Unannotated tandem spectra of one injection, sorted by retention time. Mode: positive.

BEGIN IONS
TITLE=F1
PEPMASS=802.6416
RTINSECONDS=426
184.0739 71
185.0773 6
603.5366 5
682.5474 2
744.5917 100
759.5286 2
759.6387 99
END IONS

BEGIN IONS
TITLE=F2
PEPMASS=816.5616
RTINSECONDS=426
184.0736 29
185.0771 4
186.0776 2
603.5361 5
744.5914 67
757.5130 6
758.5667 19
759.5739 10
759.6351 25
801.6191 2
802.6223 100
END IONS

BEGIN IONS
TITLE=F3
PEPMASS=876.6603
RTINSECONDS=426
184.0733 29
185.0767 3
761.5891 2
818.6057 79
819.6096 100
876.6580 13
END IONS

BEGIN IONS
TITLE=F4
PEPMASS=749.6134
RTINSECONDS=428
184.0736 66
185.0767 7
186.0781 4
746.6086 95
749.6132 100
END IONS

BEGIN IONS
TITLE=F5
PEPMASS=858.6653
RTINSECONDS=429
184.0734 26
798.5256 3
800.6180 31
824.6180 100
858.6775 4
END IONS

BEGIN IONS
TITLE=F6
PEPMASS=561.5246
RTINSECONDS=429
55.0581 3
67.0568 2
69.0379 3
69.0722 3
81.0721 3
135.1166 7
149.1343 5
264.2430 5
264.2685 97
265.2551 5
279.2740 8
305.2869 9
516.5117 47
516.5369 6
561.5242 100
END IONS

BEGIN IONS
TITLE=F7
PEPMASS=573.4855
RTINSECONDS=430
83.0865 3
189.1635 4
237.2251 6
264.2697 74
265.2517 4
279.2642 5
516.5129 50
561.4979 14
561.5245 100
563.6530 3
573.4865 89
END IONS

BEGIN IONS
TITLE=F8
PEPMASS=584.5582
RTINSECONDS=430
264.2700 36
265.2597 3
279.2693 6
282.2770 9
284.2951 3
300.2877 8
305.2841 4
318.2997 10
499.4549 4
516.5184 29
549.4753 4
561.4799 5
561.5241 70
566.5525 56
573.3939 5
573.4875 85
573.5356 3
584.5601 100
END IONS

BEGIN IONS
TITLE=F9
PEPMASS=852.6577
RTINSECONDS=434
184.0731 17
653.5492 5
657.5220 3
755.4970 8
792.5095 3
794.6061 100
798.5419 42
798.6215 21
END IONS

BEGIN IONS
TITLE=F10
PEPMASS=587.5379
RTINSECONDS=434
81.0747 5
305.2847 18
569.5471 11
587.5397 100
END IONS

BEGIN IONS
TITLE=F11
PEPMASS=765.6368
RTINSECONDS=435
184.0738 100
185.0759 12
186.0772 8
762.6029 61
END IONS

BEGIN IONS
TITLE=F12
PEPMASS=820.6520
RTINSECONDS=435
184.0735 27
762.6025 100
765.6119 4
802.6240 7
END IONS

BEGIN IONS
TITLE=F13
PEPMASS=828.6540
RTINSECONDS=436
184.0734 37
679.5688 2
762.6015 81
770.6064 24
820.6230 100
828.6431 10
END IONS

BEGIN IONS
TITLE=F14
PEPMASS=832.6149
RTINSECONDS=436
184.0729 24
552.3412 1
649.5160 2
762.6028 22
769.4815 1
770.6086 27
773.4996 2
773.5243 1
774.6071 6
820.6251 28
828.5800 6
828.6442 11
832.6178 100
END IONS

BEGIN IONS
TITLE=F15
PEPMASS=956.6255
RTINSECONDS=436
184.0729 13
762.6028 100
770.6136 4
774.6154 2
820.6281 4
832.6172 35
956.6326 30
END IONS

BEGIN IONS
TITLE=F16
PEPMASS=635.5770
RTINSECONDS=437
245.2283 2
261.2229 4
263.2356 5
335.2592 10
336.2625 5
337.2746 100
338.2776 50
339.2893 13
340.2934 6
525.4691 2
526.4728 2
579.5281 2
599.5021 57
600.5076 74
617.5161 50
618.5178 72
END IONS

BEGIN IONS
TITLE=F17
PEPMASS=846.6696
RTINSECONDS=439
184.0733 18
788.6163 100
811.6663 13
846.6700 24
END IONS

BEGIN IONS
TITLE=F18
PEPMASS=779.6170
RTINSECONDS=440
294.3163 3
295.3192 3
307.3005 3
308.3032 3
387.2908 83
388.2941 100
392.2938 45
393.2975 37
510.2981 5
511.3023 7
637.5563 4
638.5601 47
761.5696 7
777.1131 4
END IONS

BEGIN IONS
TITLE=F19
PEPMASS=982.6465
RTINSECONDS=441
184.0734 13
788.6197 100
838.6364 24
982.6498 33
END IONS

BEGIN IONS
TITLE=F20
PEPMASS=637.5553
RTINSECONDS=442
264.2695 8
548.5402 15
566.5521 2
624.6041 100
637.5552 15
END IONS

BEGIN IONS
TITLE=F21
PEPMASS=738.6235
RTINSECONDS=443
126.0229 9
203.1781 3
264.2683 8
410.2704 2
452.3159 2
545.5093 3
548.5388 9
613.5721 27
624.6013 93
637.5576 18
655.5629 100
736.2645 3
END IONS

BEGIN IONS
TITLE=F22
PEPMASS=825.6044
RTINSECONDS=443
184.0731 16
197.0803 10
637.5514 2
659.5391 4
757.5159 11
767.5728 3
778.5837 4
785.5880 12
785.6523 30
800.6143 100
807.5978 5
825.6093 84
END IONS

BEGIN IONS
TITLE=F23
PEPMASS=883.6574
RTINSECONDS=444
59.0631 6
184.0716 1
197.0801 4
659.5447 2
701.5648 1
782.5439 1
783.5317 4
784.5781 8
785.5914 2
785.6566 3
793.5862 1
800.5626 7
800.6171 9
807.5978 8
825.6110 30
842.4899 1
842.6098 39
883.6555 100
END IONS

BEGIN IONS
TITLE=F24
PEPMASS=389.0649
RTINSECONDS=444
116.9679 11
195.0362 100
371.0552 18
389.0660 4
END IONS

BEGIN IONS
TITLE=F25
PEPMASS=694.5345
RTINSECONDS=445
257.2494 2
293.2280 7
311.2378 9
313.2752 100
385.2749 22
579.5347 86
588.5338 6
623.5056 16
641.5143 23
658.5429 100
694.5449 20
END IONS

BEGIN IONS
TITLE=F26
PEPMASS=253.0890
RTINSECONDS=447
59.0639 40
116.9688 33
134.9785 3
152.9894 2
195.0369 100
237.0839 6
253.0905 9
END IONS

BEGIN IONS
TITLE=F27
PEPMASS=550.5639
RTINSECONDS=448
252.2710 9
253.2751 9
264.2696 88
265.2728 100
266.2760 14
282.2811 13
283.2843 12
284.2890 4
371.0558 5
519.5353 4
531.5301 13
532.5383 7
548.5527 2
548.7482 2
END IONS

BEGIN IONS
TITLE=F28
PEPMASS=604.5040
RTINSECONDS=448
264.2717 4
265.2719 5
266.2738 2
285.2448 7
311.2593 38
313.2753 55
339.2933 7
532.5349 2
549.4276 2
549.4875 100
550.4924 9
550.5510 17
567.5101 6
584.5264 31
END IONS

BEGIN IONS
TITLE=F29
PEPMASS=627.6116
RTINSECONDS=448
59.0631 6
60.0676 3
265.2724 6
285.2448 8
311.2600 31
313.2758 48
339.2910 11
341.3042 7
549.4913 100
549.5412 19
550.4929 7
550.5336 14
550.5632 7
567.5057 4
584.5222 32
604.4961 8
604.5236 9
627.6135 10
END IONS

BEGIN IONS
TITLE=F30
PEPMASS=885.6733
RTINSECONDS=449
184.0737 25
776.5655 6
776.6207 15
799.5464 3
799.6703 100
885.6740 13
END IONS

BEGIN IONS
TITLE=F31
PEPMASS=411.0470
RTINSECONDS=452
217.0180 100
339.2909 32
411.0480 14
END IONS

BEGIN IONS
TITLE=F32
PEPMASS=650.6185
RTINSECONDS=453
59.0631 8
203.1789 5
257.2471 3
269.2276 12
287.2381 13
313.2747 100
353.2720 4
361.2755 18
379.2848 6
573.4876 4
575.5029 7
599.5051 25
617.5184 37
624.5885 3
634.5412 62
650.6219 39
END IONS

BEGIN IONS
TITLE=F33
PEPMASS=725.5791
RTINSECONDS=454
496.2694 3
497.2700 3
552.3333 3
553.3375 5
608.3945 3
609.3982 7
664.4589 6
665.4612 36
721.5090 100
END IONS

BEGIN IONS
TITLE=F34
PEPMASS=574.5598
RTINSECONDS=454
239.2417 2
250.2527 2
257.2497 5
262.2533 17
280.2614 2
313.2738 100
539.4930 3
574.5532 23
END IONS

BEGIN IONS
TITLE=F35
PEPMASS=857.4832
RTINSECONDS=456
116.9685 1
195.0365 58
439.2036 4
495.2668 11
551.3293 9
607.3926 7
663.4549 7
857.4840 100
END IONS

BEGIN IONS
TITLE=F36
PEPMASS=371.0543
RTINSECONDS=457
116.9679 5
195.0357 35
263.2369 2
268.9514 2
310.9945 4
329.0070 5
337.2399 3
337.2739 100
353.0440 3
371.0533 27
END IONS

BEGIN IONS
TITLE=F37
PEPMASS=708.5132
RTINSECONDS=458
257.2479 2
294.3162 6
307.3044 3
313.2746 80
341.3043 2
392.2943 35
495.2657 11
551.3276 15
563.5400 16
607.3910 24
663.4528 54
685.4354 2
686.4359 6
686.5586 5
704.5592 100
708.5113 91
END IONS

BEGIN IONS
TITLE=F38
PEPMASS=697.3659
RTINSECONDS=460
323.3336 3
339.2918 3
641.5115 49
669.5444 24
691.5264 100
697.3651 53
END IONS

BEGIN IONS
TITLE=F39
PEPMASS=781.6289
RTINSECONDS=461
294.3167 4
307.3005 4
389.3060 100
390.3094 88
392.2933 49
393.2968 32
512.3143 5
513.3182 6
639.5712 9
640.5746 35
763.5851 6
779.1174 4
END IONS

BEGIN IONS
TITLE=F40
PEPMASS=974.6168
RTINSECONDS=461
184.0732 8
195.0367 2
389.3044 4
683.5983 2
780.5903 10
781.5933 8
824.5634 8
824.6496 100
974.6169 12
END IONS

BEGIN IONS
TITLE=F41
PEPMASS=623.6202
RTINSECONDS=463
59.0641 16
264.2691 23
299.2596 15
313.2731 11
325.2718 7
339.2912 14
546.4980 6
562.5556 39
563.4995 27
563.5210 13
565.5685 17
580.5419 18
598.5441 15
602.5188 61
602.5905 10
620.5355 82
620.5959 28
623.6204 100
END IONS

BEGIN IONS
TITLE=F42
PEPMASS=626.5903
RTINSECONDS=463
59.0632 15
262.2553 33
264.2682 19
280.2668 7
299.2566 9
339.2899 12
562.5538 31
563.5020 34
565.5652 10
580.5311 7
598.5289 11
602.5244 35
602.5925 8
620.5337 59
620.5998 22
623.4998 13
623.6192 100
626.5931 96
END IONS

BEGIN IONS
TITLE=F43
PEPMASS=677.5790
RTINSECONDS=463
59.0637 25
262.2524 24
379.2876 33
380.2888 52
562.5560 26
563.4997 20
565.5733 16
600.4967 15
602.5254 41
617.1707 21
620.5363 26
620.5527 14
623.6171 81
626.5466 19
626.5980 100
657.4884 51
657.5955 16
660.5153 18
END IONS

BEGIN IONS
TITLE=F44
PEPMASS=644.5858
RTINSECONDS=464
250.2553 5
262.2554 19
264.2762 2
266.2829 7
280.2659 4
284.2962 38
302.3046 14
314.2528 3
532.5622 3
550.5023 2
550.5578 39
568.5694 100
608.5688 5
626.5886 45
END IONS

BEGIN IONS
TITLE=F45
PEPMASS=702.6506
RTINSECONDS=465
59.0630 9
250.2534 6
262.2556 28
264.2722 9
284.2934 12
302.3007 11
313.2790 12
339.2936 7
364.2576 6
390.2773 11
532.5439 6
550.5614 21
568.5679 100
626.5851 50
644.4948 12
644.5262 23
644.6003 10
702.6570 26
END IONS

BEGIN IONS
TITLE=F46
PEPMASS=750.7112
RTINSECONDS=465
59.0632 9
184.0735 100
185.0771 37
186.0780 18
262.2539 14
284.2961 13
313.2773 10
361.2749 12
387.2910 25
550.5552 25
568.5669 100
609.5784 17
626.5846 69
644.5379 20
644.5977 14
702.5468 18
702.6506 62
750.7080 95
END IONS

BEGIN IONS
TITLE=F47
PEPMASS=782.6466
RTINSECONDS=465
184.0734 91
390.3092 5
391.3112 3
599.4997 3
602.5875 5
641.5874 85
723.4958 5
750.6324 5
774.5465 9
774.6364 100
780.1070 5
END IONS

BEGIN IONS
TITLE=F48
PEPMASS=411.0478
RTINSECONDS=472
195.0363 16
217.0182 100
385.2741 28
411.0461 16
END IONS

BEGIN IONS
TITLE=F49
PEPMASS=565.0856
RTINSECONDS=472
195.0354 27
217.0179 71
268.9500 2
310.9987 5
329.0078 12
371.0540 100
385.2755 15
411.0478 13
565.0851 7
END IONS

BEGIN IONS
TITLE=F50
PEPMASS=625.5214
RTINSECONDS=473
257.2466 2
313.2737 58
314.2809 3
315.2827 4
327.2963 3
328.2918 2
338.2767 3
385.2744 6
551.5023 100
554.5001 2
554.5217 6
569.5195 4
586.5397 15
586.5687 5
589.5228 18
589.5491 3
590.5258 11
625.5185 33
END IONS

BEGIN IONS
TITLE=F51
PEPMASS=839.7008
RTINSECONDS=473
184.0731 26
758.5654 3
780.5641 2
816.6516 100
839.6967 56
END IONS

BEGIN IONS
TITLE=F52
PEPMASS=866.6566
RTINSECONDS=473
184.0730 22
758.5831 2
780.5684 4
808.6002 3
816.6517 75
839.6932 100
866.6648 42
END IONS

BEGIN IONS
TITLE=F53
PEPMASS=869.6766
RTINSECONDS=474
59.0631 4
184.0729 4
264.2705 2
630.6269 1
631.6197 1
792.6717 8
793.6727 3
809.6479 1
810.6036 17
810.6837 2
811.6072 11
811.6911 1
816.6489 10
816.7040 2
839.6431 8
839.6928 10
866.6690 12
869.6797 100
END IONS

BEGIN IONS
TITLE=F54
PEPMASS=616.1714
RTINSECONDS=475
239.2373 4
247.2440 4
257.2480 6
265.2558 5
313.2751 85
339.2913 87
577.5204 100
580.5294 2
616.1767 9
END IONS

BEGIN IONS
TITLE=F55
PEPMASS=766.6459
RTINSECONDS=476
184.0730 56
264.2693 9
313.2742 14
337.2787 7
339.2889 15
573.4771 6
577.5194 40
615.5731 6
616.1813 12
616.5703 5
625.5220 5
630.5485 4
630.6245 6
697.4773 4
706.4948 4
707.5003 5
756.5582 100
766.6526 20
END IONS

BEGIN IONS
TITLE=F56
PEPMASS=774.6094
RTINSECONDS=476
184.0731 35
264.2703 3
313.2756 3
337.2762 3
339.2909 3
385.2754 3
577.5201 11
616.1824 4
616.5661 2
625.5156 3
630.6193 4
633.5845 40
756.5627 27
766.5739 100
766.6772 6
END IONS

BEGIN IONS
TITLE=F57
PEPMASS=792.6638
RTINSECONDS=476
184.0731 19
185.0768 2
186.0783 1
262.2534 2
264.2690 4
385.2749 1
577.5233 2
612.6082 3
630.6215 2
633.5839 15
651.5355 15
707.4974 1
734.5716 4
756.5657 5
766.5746 16
766.6543 2
774.6176 39
792.6581 100
END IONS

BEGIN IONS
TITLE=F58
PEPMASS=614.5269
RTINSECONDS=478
264.2695 9
313.2746 19
314.2782 32
315.2808 21
339.2905 18
340.2937 31
341.2971 24
576.5728 17
577.5179 2
578.5236 7
579.5270 100
597.5378 10
END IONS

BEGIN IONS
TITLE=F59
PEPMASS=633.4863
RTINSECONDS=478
311.2366 4
617.5128 100
627.5359 28
633.4866 70
END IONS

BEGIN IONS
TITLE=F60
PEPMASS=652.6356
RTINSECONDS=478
59.0633 9
263.2372 10
353.2687 10
355.2851 68
379.2837 100
381.2997 14
407.3152 7
547.4755 11
575.5024 54
615.5396 11
617.5115 36
627.5427 7
633.4852 40
634.6182 6
635.5286 4
649.5197 45
650.5184 52
652.6318 50
END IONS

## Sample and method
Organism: Rattus norvegicus
Preparation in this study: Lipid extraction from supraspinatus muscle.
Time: 10 days after surgery
Material: supraspinatus muscle
Health: rotator cuff tear
Setting: right shoulder
Dataset: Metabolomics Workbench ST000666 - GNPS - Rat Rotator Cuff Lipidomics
